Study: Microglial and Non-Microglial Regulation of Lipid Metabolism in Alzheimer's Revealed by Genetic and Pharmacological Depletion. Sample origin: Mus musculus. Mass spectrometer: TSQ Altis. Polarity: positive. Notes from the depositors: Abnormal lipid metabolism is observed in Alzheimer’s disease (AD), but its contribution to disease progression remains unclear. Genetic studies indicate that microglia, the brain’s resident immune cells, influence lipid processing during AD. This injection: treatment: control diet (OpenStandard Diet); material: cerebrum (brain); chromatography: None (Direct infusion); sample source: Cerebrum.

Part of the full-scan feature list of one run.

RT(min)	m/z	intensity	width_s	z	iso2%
0.15	248.1	6.3e4	12	-	-
0.15	572.7	4.2e4	14	-	-
0.16	271.1	5.7e5	3	-	-
0.16	528.4	2.8e5	3	-	-
0.17	325.2	4.1e5	3	-	-
0.17	446.0	6.1e4	8	-	-
0.19	441.3	2.8e5	6	-	-
0.20	397.2	1.0e6	3	-	-
0.20	396.3	5.0e5	3	-	-
0.20	431.2	2.4e5	3	-	-
0.21	390.2	2.0e5	3	-	-
0.21	516.3	1.9e5	3	-	-
0.24	230.2	1.6e5	9	-	-
0.24	592.3	1.5e5	3	-	-
0.24	278.1	7.0e4	6	-	-
0.24	523.1	5.7e4	7	-	-
0.24	540.2	4.2e4	9	-	-
0.25	569.3	1.7e5	3	-	-
0.25	510.3	8.9e4	4	-	-
0.25	554.1	5.6e4	9	-	-
0.27	293.1	9.9e5	3	-	-
0.27	292.2	4.0e5	4	-	-
0.27	454.3	1.5e5	7	-	-
0.27	450.3	1.0e5	11	-	-
0.27	499.8	8.9e4	5	-	-
0.27	580.6	6.1e4	10	-	-
0.27	585.9	5.7e4	10	-	-
0.28	392.2	1.8e5	3	-	-
0.28	428.2	1.7e5	4	-	-
0.28	346.2	1.1e5	6	-	-
0.29	518.3	2.1e5	3	-	-
0.29	498.0	5.3e4	11	-	-
0.31	484.3	9.5e4	3	-	-
0.32	418.2	1.7e5	3	-	-
0.32	543.0	1.1e5	13	1	-
0.32	436.0	2.9e4	6	-	-
0.33	537.4	2.0e5	5	-	-
0.35	575.1	6.9e4	5	-	-
0.35	566.6	5.0e4	7	-	-
0.36	413.2	3.6e5	6	-	-
0.36	583.3	1.6e5	4	-	-
0.36	358.2	1.1e5	13	-	-
0.36	535.6	8.5e4	2	-	-
0.36	407.9	7.6e4	8	-	-
0.36	588.5	6.6e4	6	-	-
0.37	548.4	1.4e5	13	-	-
0.37	587.9	3.9e4	8	-	-
0.39	242.2	1.9e5	3	-	-
0.39	475.3	1.8e5	4	-	-
0.39	582.4	1.3e5	3	-	-
0.40	362.3	1.9e5	3	-	-
0.40	558.3	9.6e4	6	-	-
0.40	440.2	8.9e4	2	-	-
0.43	572.6	4.9e4	3	-	-
0.44	442.2	1.0e5	4	-	-
0.45	503.4	3.4e5	3	-	-
0.45	466.3	6.0e4	5	-	-
0.47	342.1	8.4e4	5	-	-
0.48	315.1	4.4e5	3	-	-
